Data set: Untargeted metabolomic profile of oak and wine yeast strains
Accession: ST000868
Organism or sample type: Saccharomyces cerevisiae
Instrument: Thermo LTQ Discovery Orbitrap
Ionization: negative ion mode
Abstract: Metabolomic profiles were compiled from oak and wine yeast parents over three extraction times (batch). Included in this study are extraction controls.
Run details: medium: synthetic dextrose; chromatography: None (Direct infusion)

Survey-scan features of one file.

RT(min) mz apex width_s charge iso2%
0.38 196.995 1.2e5 2 - -
0.38 173.105 1.2e5 17 - -
0.38 196.963 6.3e4 11 - -
0.38 238.860 5.9e4 3 - -
0.38 195.087 4.2e4 24 - -
0.38 248.870 3.7e4 11 - -
0.38 266.881 3.6e4 5 - -
0.38 317.025 3.2e4 6 - -
0.39 198.906 9.1e4 12 - -
0.39 230.950 6.5e4 12 - -
0.39 211.061 4.6e4 8 - -
0.39 382.819 3.7e4 5 - -
0.39 381.232 3.6e4 8 - -
0.39 278.852 3.5e4 7 - -
0.39 322.842 2.7e4 2 - -
0.40 699.537 4.0e4 2 - -
0.41 154.916 5.8e4 14 - -
0.41 348.826 4.4e4 15 - -
0.41 220.888 7.0e5 17 - -
0.41 320.844 1.0e5 14 - -
0.41 360.840 4.2e4 3 - -
0.41 256.872 3.0e4 4 - -
0.41 132.997 2.6e4 2 - -
0.42 376.814 3.8e4 7 - -
0.42 279.002 3.0e4 7 - -
0.43 336.818 2.7e4 4 - -
0.45 298.865 4.0e4 9 - -
0.45 216.005 4.1e4 7 - -
0.47 205.917 3.5e4 4 - -
0.47 238.860 3.3e4 6 - -
0.48 250.146 2.8e4 8 - -
0.50 220.982 4.7e4 9 - -
0.50 308.928 4.5e4 14 - -
0.50 323.190 3.5e4 6 - -
0.50 196.944 3.3e4 3 - -
0.51 260.880 2.7e5 21 - -
0.51 354.832 5.5e4 20 - -
0.51 439.274 3.4e4 5 - -
0.52 94.981 3.0e6 13 - -
0.52 360.839 5.6e4 6 - -
